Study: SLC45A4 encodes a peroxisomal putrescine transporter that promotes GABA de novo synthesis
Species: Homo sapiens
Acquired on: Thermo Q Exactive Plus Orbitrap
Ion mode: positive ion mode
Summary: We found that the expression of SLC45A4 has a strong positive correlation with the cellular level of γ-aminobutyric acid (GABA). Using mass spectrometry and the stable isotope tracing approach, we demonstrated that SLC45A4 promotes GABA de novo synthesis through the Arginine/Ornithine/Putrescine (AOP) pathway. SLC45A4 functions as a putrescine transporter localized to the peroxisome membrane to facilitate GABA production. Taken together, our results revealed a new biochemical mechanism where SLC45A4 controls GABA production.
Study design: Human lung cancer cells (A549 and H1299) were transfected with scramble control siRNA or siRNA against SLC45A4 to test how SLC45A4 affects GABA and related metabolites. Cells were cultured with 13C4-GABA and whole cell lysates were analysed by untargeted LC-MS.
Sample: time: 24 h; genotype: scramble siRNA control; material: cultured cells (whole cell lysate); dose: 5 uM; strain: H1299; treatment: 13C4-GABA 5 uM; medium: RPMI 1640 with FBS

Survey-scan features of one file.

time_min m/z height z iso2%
2.75 279.969 4.5e4 - -
2.75 202.013 3.4e4 - -
2.75 202.056 6.5e4 - -
2.76 94.101 3.7e4 - -
2.80 158.972 5.3e4 - -
2.80 125.025 3.7e4 - -
2.80 238.943 6.8e4 - -
2.81 320.341 3.2e4 - -
2.81 325.019 4.1e4 - -
2.83 249.999 4.7e4 - -
2.84 167.964 4.7e4 - -
2.85 196.154 2.2e5 - -
2.85 268.103 2.1e5 - -
2.87 363.227 3.4e4 - -
2.91 299.970 1.1e5 - -
2.91 142.976 4.2e4 - -
2.92 116.986 3.8e4 - -
2.92 184.045 2.4e5 - -
2.94 142.035 1.3e5 - -
2.94 137.046 6.2e4 - -
2.94 254.996 4.7e4 - -
2.94 92.071 3.5e4 - -
2.95 342.975 3.5e4 - -
2.95 186.043 4.3e4 - -
2.95 180.995 3.3e4 - -
2.96 191.022 3.6e4 - -
2.97 184.003 3.0e5 - -
2.97 240.002 5.1e4 - -
2.97 315.963 5.3e4 - -
2.97 168.025 3.8e4 - -
2.97 208.075 3.4e4 - -
2.99 114.066 2.2e5 - -
2.99 97.992 5.2e4 - -
2.99 197.008 3.3e4 - -
3.00 116.107 1.4e5 - -
3.01 281.029 9.9e4 - -
3.01 239.018 9.6e4 - -
3.01 168.052 4.3e4 - -
3.02 185.045 3.5e4 - -
3.05 279.919 8.3e4 - -
3.05 213.969 5.2e4 - -
3.06 197.992 4.1e4 - -
3.06 167.055 5.2e4 - -
3.08 172.094 5.0e4 - -
3.09 238.937 5.7e4 - -
3.09 314.922 3.6e4 - -
3.09 355.949 3.3e4 - -
3.10 256.984 6.1e4 - -
3.10 238.987 5.6e4 - -
3.10 213.159 5.2e4 - -
3.10 316.952 3.2e4 - -
3.11 197.960 2.1e5 - -
3.11 199.957 6.6e4 - -
3.12 298.994 1.0e5 - -
3.12 297.935 6.2e4 - -
3.12 331.904 5.2e4 - -
3.12 300.992 3.4e4 - -
3.13 173.916 2.3e5 - -
3.13 175.913 1.6e5 - -
3.13 273.946 9.1e4 - -
3.13 231.874 8.9e4 - -
3.13 233.871 8.3e4 - -
3.13 316.969 6.7e4 - -
3.13 190.848 5.4e4 - -
3.13 307.860 5.3e4 - -
3.13 192.845 5.2e4 - -
3.13 358.200 3.4e4 - -
3.13 214.942 2.3e5 - -
3.13 314.972 2.1e5 - -
3.13 216.939 1.6e5 - -
3.13 274.950 5.8e4 - -
3.13 139.050 5.4e4 - -
3.13 309.857 4.5e4 - -
3.13 82.945 4.3e4 - -
3.14 290.928 1.7e5 1 59
3.14 326.839 6.1e4 - -
3.14 310.862 6.0e4 - -
3.14 324.842 4.8e4 - -
3.14 308.865 4.6e4 - -
3.14 328.836 4.1e4 - -
3.14 215.983 3.9e4 - -
3.14 250.906 3.9e4 - -
3.14 227.183 3.5e4 - -
3.14 157.938 3.4e4 - -
3.14 80.948 1.0e5 - -
3.14 266.884 6.7e4 - -
3.14 268.880 6.2e4 - -
3.14 200.962 6.0e4 - -
3.14 276.948 4.5e4 - -
3.14 252.903 4.5e4 - -
3.14 293.930 4.2e4 - -
3.14 720.017 3.5e4 - -
3.14 172.955 3.5e4 - -
3.15 158.981 3.0e5 - -
3.15 115.957 1.8e5 - -
3.15 198.965 7.0e4 - -
3.15 174.956 5.3e4 - -
3.15 718.020 4.5e4 - -
3.15 716.023 3.3e4 - -
3.16 168.960 2.8e5 - -
3.16 211.984 1.7e5 - -
3.16 320.341 3.5e4 - -
3.16 174.994 1.2e5 - -
3.16 152.983 8.3e4 - -
3.17 200.008 1.9e5 - -
3.17 247.092 4.0e4 - -
3.18 117.955 5.2e4 - -
3.19 174.010 5.1e4 - -
3.19 157.987 4.3e4 - -
3.21 246.169 2.0e5 - -
3.21 188.968 3.6e4 - -
3.21 121.148 6.0e4 - -
3.23 186.971 4.7e4 - -
3.25 552.059 5.1e4 - -
3.25 393.050 5.1e4 - -
3.25 553.057 4.8e4 - -
3.26 285.046 6.9e4 - -
3.26 444.056 6.5e4 - -
3.26 448.050 4.6e4 - -
3.26 554.056 4.4e4 - -
3.26 551.060 3.4e4 - -
3.27 259.103 4.8e4 - -
3.27 340.046 2.2e5 - -
3.27 719.056 2.1e5 1 35
3.27 391.052 5.0e4 - -
3.28 446.053 7.6e4 - -
3.29 338.049 2.6e5 - -
3.29 132.102 1.3e5 - -
3.29 177.043 7.3e4 - -
3.29 287.043 4.8e4 - -
3.29 283.049 4.2e4 - -
3.29 336.052 1.4e5 - -
3.29 707.074 1.2e5 - -
3.29 342.043 9.0e4 - -
3.29 718.056 3.8e4 - -
3.31 152.116 4.1e4 - -
3.32 154.645 3.5e4 - -
3.33 179.040 7.4e4 - -
3.42 112.051 4.1e4 - -
3.48 170.993 3.2e4 - -
3.48 176.991 4.4e4 - -
3.49 196.007 1.0e5 - -
3.52 132.984 6.5e4 - -
3.54 154.980 6.7e4 - -
3.54 124.039 3.4e4 - -
3.55 157.938 3.3e4 - -
3.56 194.009 1.3e5 - -
3.56 273.167 6.6e4 - -
3.56 213.981 3.7e4 - -
3.58 268.880 6.2e4 - -
3.58 82.945 4.0e4 - -
3.58 293.929 3.4e4 - -
3.59 209.987 2.4e5 - -
3.59 170.957 1.8e5 - -
3.61 266.884 6.7e4 - -
3.61 716.022 3.3e4 - -
3.62 338.341 1.7e5 - -
3.62 80.948 8.4e4 - -
3.62 152.056 6.1e4 - -
3.62 252.903 4.4e4 - -
3.62 250.906 4.1e4 - -
3.62 276.948 3.6e4 - -
3.62 292.925 9.5e4 - -
3.62 291.933 3.5e4 - -
3.63 198.965 6.5e4 - -
3.63 310.862 5.3e4 - -
3.63 308.865 3.8e4 - -
3.64 214.942 1.9e5 - -
3.64 200.962 4.9e4 - -
3.64 180.950 4.2e4 - -
3.64 324.842 3.9e4 - -
3.64 226.180 2.1e5 - -
3.64 339.344 4.6e4 - -
3.64 307.860 3.5e4 - -
3.65 175.913 1.3e5 - -
3.65 173.128 4.8e4 - -
3.65 252.143 3.4e4 - -
3.65 314.972 1.6e5 - -
3.65 244.190 1.4e5 - -
3.65 231.874 6.5e4 - -
3.65 211.096 5.7e4 - -
3.65 221.900 5.6e4 - -
3.65 274.950 5.3e4 - -
3.65 209.153 4.3e4 - -
3.65 358.200 3.7e4 - -
3.65 309.857 3.3e4 - -
3.66 173.916 1.9e5 - -
3.66 290.928 1.4e5 - -
3.66 204.968 1.2e5 - -
3.66 200.128 6.4e4 - -
3.66 316.969 6.1e4 - -
3.66 216.945 5.6e4 - -
3.66 326.839 5.4e4 - -
3.66 229.199 5.0e4 - -
3.66 262.927 4.3e4 - -
3.66 223.897 3.4e4 - -
3.66 155.106 3.1e4 - -
3.67 216.939 1.3e5 - -
3.67 218.942 3.8e4 - -
3.67 158.084 3.7e4 - -
